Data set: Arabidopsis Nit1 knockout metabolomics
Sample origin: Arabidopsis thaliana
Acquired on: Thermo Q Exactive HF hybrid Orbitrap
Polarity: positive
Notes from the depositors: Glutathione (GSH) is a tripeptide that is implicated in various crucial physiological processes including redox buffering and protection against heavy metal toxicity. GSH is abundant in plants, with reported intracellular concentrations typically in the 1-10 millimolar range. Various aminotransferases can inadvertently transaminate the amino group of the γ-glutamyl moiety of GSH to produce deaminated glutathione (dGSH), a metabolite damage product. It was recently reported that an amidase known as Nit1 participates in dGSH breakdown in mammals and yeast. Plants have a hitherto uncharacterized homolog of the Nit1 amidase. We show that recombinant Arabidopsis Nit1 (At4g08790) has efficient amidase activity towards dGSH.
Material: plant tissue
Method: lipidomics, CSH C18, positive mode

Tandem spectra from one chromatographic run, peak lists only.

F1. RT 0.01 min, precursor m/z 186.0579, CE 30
93.0574 1
106.0653 6
168.0478 2
186.0583 100

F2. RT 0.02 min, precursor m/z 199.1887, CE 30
74.0966 2
80.9481 1
199.1891 100

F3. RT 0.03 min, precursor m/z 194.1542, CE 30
98.0601 1
104.0708 2
135.0444 4
194.1543 100

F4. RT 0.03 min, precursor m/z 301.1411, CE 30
80.9477 1
106.0651 1
164.9201 1
166.9258 1
216.8644 4
283.1346 1
296.3495 1
301.1434 100

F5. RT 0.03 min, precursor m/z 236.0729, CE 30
90.9767 4
95.0946 3
104.0709 100
105.1307 3
133.1043 14
135.0841 5
141.0011 16
171.1205 22
219.0481 52
236.0730 14

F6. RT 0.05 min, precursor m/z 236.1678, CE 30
74.0906 3
104.0709 100
117.0735 3
124.9372 4
133.1051 12
135.0838 5
141.0006 7
171.1211 21
219.0485 46
219.2613 6
236.1676 46

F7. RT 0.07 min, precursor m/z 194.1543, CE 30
98.0603 1
104.0705 1
135.0443 5
194.1542 100

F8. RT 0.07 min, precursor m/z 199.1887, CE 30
74.0965 1
80.9481 1
100.0759 1
199.1890 100

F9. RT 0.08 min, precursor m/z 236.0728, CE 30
104.0708 100
133.1048 6
135.0836 5
141.0007 7
142.0749 3
143.0890 4
171.1206 15
219.0477 47
236.0723 14

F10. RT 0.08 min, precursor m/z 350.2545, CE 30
80.9480 3
90.9766 4
101.0156 3
105.0732 12
109.0317 4
115.0941 3
133.1044 53
135.0835 12
143.0889 19
171.1201 100
218.1573 13
219.2624 3
260.1031 3
350.2541 28

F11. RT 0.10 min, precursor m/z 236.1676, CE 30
104.0708 100
108.9951 3
133.1043 11
135.0831 6
141.0000 16
143.0884 4
171.1202 20
219.0482 52
219.2678 6
236.1675 38

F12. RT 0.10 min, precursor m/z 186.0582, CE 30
93.0575 1
106.0653 6
168.0478 2
186.0584 100

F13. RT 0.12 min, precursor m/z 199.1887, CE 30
74.0965 2
80.9480 1
100.0757 1
199.1890 100

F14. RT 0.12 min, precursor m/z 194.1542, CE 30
98.0603 1
104.0707 1
135.0442 5
194.1542 100

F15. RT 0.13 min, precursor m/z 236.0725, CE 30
84.9693 4
104.0708 100
111.0875 3
133.1043 14
135.0833 5
141.0006 13
158.9695 3
171.1199 18
219.0478 56
236.0714 18

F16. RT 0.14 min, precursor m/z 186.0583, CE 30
84.9598 1
93.0574 1
106.0653 6
168.0477 2
186.0583 100

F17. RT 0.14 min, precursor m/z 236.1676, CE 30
90.9770 4
95.0497 4
104.0708 100
133.1046 11
135.0837 7
141.0007 14
171.1201 20
215.7669 6
215.7913 5
219.0475 42
236.1679 46

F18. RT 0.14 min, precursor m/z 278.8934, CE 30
80.9480 12
149.0236 100
205.0860 2

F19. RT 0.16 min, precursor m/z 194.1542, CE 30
98.0603 1
104.0707 2
135.0442 5
194.1542 100

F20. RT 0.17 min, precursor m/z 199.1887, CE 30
74.0964 2
80.9480 1
199.1889 100

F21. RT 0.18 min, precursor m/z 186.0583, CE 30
93.0572 1
106.0653 6
168.0480 2
186.0583 100

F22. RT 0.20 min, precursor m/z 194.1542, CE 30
98.0601 1
104.0705 1
135.0442 5
194.1542 100

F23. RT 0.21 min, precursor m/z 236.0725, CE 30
90.9770 4
97.0715 3
104.0707 100
133.1046 13
135.0840 14
141.0007 10
171.1200 15
209.7543 3
219.0475 53
220.2757 3
236.0718 12

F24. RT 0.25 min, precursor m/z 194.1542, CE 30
98.0600 1
104.0704 1
135.0442 5
194.1542 100

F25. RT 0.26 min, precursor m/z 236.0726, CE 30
104.0708 100
133.1047 11
135.0840 5
135.9648 3
141.0009 16
159.0836 3
171.1204 22
217.9552 3
217.9753 4
219.0480 59
236.0720 12

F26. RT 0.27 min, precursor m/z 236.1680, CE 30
104.0708 100
133.1040 6
135.0836 6
141.0007 12
143.0892 3
171.1202 14
219.0478 40
225.2400 2
236.1677 42

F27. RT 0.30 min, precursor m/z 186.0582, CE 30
93.0576 1
106.0653 6
168.0478 2
186.0583 100

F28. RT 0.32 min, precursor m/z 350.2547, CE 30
80.9479 4
98.9009 3
105.0731 13
109.0313 3
133.1046 50
135.0842 12
143.0893 14
161.0833 3
171.1201 100
218.1573 14
224.1926 2
288.0595 2
304.7656 3
350.2548 29

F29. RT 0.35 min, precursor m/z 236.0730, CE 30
104.0708 100
133.1039 11
135.0833 5
141.0002 12
171.1201 17
216.8776 5
216.8999 5
219.0480 40
236.0712 4

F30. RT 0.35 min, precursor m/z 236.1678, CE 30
88.9127 3
104.0708 100
133.1046 14
135.0841 4
141.0008 12
171.1207 23
216.2514 14
219.0477 60
236.1681 46

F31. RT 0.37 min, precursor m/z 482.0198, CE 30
104.9924 11
120.9695 3
142.9387 100
165.0135 5
168.0455 3
200.0178 7
241.0119 15
257.0072 2
273.0025 5
304.9906 5
319.9670 6
336.9627 9
418.0219 3
482.0200 62

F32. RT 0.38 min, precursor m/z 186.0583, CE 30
93.0574 1
106.0653 6
168.0477 2
186.0583 100

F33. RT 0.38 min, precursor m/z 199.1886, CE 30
74.0966 2
99.0441 1
100.0755 1
199.1889 100

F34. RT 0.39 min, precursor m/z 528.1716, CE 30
135.8958 18
139.1003 18
174.8867 100
313.0659 20
315.1269 28
332.1372 30
333.1377 86

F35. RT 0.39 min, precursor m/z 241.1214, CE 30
139.9150 5
196.0641 100

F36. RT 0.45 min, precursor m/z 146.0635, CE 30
82.0654 25
86.9813 14
87.0264 17
98.0604 23
101.0418 51
146.0621 100

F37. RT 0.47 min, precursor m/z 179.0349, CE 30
71.9904 16
72.9937 6
114.0374 37
115.0409 100
119.0528 6
120.0563 15
179.0387 5

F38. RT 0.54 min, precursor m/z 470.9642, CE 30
98.9843 11
123.0207 63
149.0365 15
160.9765 10
162.9732 3
185.0132 56
187.0101 19
222.9691 9
224.9662 9
247.0055 100
249.0025 100

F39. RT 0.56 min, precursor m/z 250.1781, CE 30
250.1780 100

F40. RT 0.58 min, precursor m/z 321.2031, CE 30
88.0759 7
88.1122 100
234.0978 2

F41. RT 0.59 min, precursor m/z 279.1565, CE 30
149.0236 100
170.1001 20
201.0471 5
218.1179 4
219.0576 6
234.0985 65

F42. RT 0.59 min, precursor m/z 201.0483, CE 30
80.9484 1
183.0652 1
201.0483 100

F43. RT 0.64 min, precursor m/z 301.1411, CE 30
80.0370 1
82.9448 1
126.9463 1
301.1439 100

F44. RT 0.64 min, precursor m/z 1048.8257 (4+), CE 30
70.0653 91
72.0809 55
86.0966 72
120.0810 83
183.1494 66
211.1443 71
360.1225 59
866.3713 100
867.3739 36
928.8745 52
1103.1223 38
1103.6162 39
1238.2048 52
1392.7904 39

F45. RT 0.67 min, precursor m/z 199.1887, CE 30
74.0967 2
84.9598 1
129.0702 1
143.0856 3
199.1890 100

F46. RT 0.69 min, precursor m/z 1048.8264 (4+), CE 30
70.0653 71
72.0809 52
86.0965 60
120.0810 69
183.1495 56
211.1444 65
360.1228 50
866.3717 100
928.8764 49
929.2068 42
1103.6180 46
1237.7150 43
1238.2085 55
1393.2954 40

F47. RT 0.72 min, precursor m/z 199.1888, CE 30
74.0965 2
84.9600 1
143.0855 1
199.1889 100

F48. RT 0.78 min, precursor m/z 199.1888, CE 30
74.0967 2
84.9599 2
199.1890 100

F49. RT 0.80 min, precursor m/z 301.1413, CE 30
80.9478 2
82.9452 1
109.0643 1
133.1002 1
145.1009 1
161.0958 1
173.1327 4
219.2704 2
240.2324 2
269.1281 1
301.1434 100

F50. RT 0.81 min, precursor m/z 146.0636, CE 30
73.9436 71
123.7547 87
146.0623 100

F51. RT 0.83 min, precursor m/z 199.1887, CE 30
74.0966 2
84.9597 1
199.1890 100

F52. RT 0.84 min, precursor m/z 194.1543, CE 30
98.0600 1
104.0705 1
135.0441 5
194.1541 100

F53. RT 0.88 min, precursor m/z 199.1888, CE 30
74.0964 1
84.9597 1
199.1889 100

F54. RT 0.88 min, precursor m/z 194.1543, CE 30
98.0601 1
104.0705 1
129.0727 1
135.0442 4
194.1542 100

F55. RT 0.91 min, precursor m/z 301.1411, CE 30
107.0680 1
136.1732 1
194.9270 1
219.2541 2
301.1434 100

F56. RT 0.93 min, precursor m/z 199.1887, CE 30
74.0964 2
84.9597 1
199.1889 100

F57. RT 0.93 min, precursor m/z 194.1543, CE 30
98.0605 2
104.0708 2
135.0443 5
194.1541 100

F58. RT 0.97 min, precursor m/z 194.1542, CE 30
98.0601 1
104.0709 2
135.0442 5
194.1542 100

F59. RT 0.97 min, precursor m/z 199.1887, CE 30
74.0963 2
84.9599 1
199.1889 100

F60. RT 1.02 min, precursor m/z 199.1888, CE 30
74.0968 2
84.9598 1
100.0757 1
199.1889 100
